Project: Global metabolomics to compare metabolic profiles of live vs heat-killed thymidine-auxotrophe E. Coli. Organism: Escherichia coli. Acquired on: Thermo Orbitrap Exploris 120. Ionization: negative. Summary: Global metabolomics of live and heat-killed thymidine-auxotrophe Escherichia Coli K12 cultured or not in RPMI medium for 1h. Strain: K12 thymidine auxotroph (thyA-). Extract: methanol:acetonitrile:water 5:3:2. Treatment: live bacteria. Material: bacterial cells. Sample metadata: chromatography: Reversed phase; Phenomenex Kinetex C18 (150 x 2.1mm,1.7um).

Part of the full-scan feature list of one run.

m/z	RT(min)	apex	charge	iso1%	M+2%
159.942	3.35	1.0e5	-	-	-
91.317	3.35	2.4e5	-	-	-
611.384	3.35	1.1e5	-	-	-
298.156	3.35	1.1e5	-	-	-
169.640	3.35	6.9e4	-	-	-
369.268	3.36	5.5e5	-	-	-
803.545	3.36	1.5e5	-	-	-
158.912	3.36	1.1e5	-	-	-
299.045	3.36	9.7e4	-	-	-
266.151	3.36	9.4e4	-	-	-
465.307	3.36	6.9e4	-	-	-
438.308	3.36	1.2e5	-	-	-
678.514	3.36	1.2e5	-	-	-
136.027	3.36	1.1e5	-	-	-
91.816	3.36	1.0e5	-	-	-
791.545	3.36	9.2e4	-	-	-
116.934	3.36	2.0e5	-	-	-
378.294	3.36	1.1e5	-	-	-
521.397	3.36	9.9e4	-	-	-
523.217	3.36	9.5e4	-	-	-
341.161	3.36	9.3e4	-	-	-
72.993	3.36	9.0e4	-	-	-
96.020	3.36	8.8e4	-	-	-
365.236	3.36	8.3e4	-	-	-
361.278	3.36	7.9e4	-	-	-
444.262	3.37	2.3e5	-	-	-
523.341	3.37	1.3e5	-	-	-
411.288	3.37	1.2e5	-	-	-
187.098	3.37	8.7e4	-	-	-
419.133	3.37	7.3e4	-	-	-
195.976	3.37	1.2e5	-	-	-
709.540	3.37	8.9e4	-	-	-
275.050	3.37	8.1e4	-	-	-
618.484	3.37	7.3e4	-	-	-
348.094	3.38	1.2e5	-	-	-
604.355	3.38	1.1e5	-	-	-
615.371	3.38	8.6e4	-	-	-
75.009	3.38	8.0e4	-	-	-
407.266	3.38	1.1e5	-	-	-
379.082	3.38	8.9e4	-	-	-
564.251	3.38	7.7e4	-	-	-
592.336	3.38	7.7e4	-	-	-
773.465	3.38	7.4e4	-	-	-
118.927	3.39	4.1e5	-	-	-
518.281	3.39	1.5e5	-	-	-
641.573	3.39	1.3e5	-	-	-
541.352	3.39	7.3e4	-	-	-
367.247	3.39	2.5e5	-	-	-
365.245	3.39	2.0e5	-	-	-
703.597	3.39	2.0e5	-	-	-
678.591	3.39	1.2e5	-	-	-
429.214	3.39	1.2e5	-	-	-
497.129	3.39	9.9e4	-	-	-
425.286	3.39	9.1e4	-	-	-
218.941	3.39	8.0e4	-	-	-
468.290	3.40	1.6e5	-	-	-
495.364	3.40	1.1e5	-	-	-
501.248	3.40	1.1e5	-	-	-
382.263	3.40	1.0e5	-	-	-
97.328	3.40	7.9e4	-	-	-
202.076	3.40	7.1e4	-	-	-
734.436	3.40	1.7e5	-	-	-
677.501	3.40	1.3e5	-	-	-
547.235	3.40	1.1e5	-	-	-
162.866	3.40	9.1e4	-	-	-
403.325	3.40	8.6e4	-	-	-
365.294	3.41	9.6e4	-	-	-
565.245	3.41	9.7e4	-	-	-
263.950	3.41	8.8e4	-	-	-
280.051	3.41	8.4e4	-	-	-
657.457	3.41	8.3e4	-	-	-
84.615	3.41	7.2e5	-	-	-
84.727	3.41	3.0e5	-	-	-
127.341	3.41	1.6e5	-	-	-
816.496	3.41	1.5e5	-	-	-
511.334	3.41	1.5e5	-	-	-
592.336	3.41	1.4e5	-	-	-
484.331	3.41	1.1e5	-	-	-
309.174	3.41	1.0e5	-	-	-
750.592	3.42	6.5e5	-	-	-
861.459	3.42	2.1e5	1	33	-
596.348	3.42	1.9e5	1	37	-
575.248	3.42	1.5e5	-	-	-
833.574	3.42	1.4e5	-	-	-
169.389	3.42	1.4e5	-	-	-
726.501	3.42	1.3e5	-	-	-
474.388	3.42	1.1e5	-	-	-
793.401	3.42	1.1e5	-	-	-
828.568	3.42	1.1e5	-	-	-
523.217	3.42	9.7e4	-	-	-
835.466	3.42	9.3e4	-	-	-
446.259	3.42	7.0e4	-	-	-
367.246	3.42	3.6e5	-	-	-
420.153	3.42	3.5e5	-	-	-
470.261	3.42	2.3e5	-	-	-
511.340	3.42	2.1e5	-	-	-
817.493	3.42	1.5e5	-	-	-
307.195	3.42	9.0e4	-	-	-
615.372	3.42	8.7e4	-	-	-
94.981	3.42	8.6e4	-	-	-
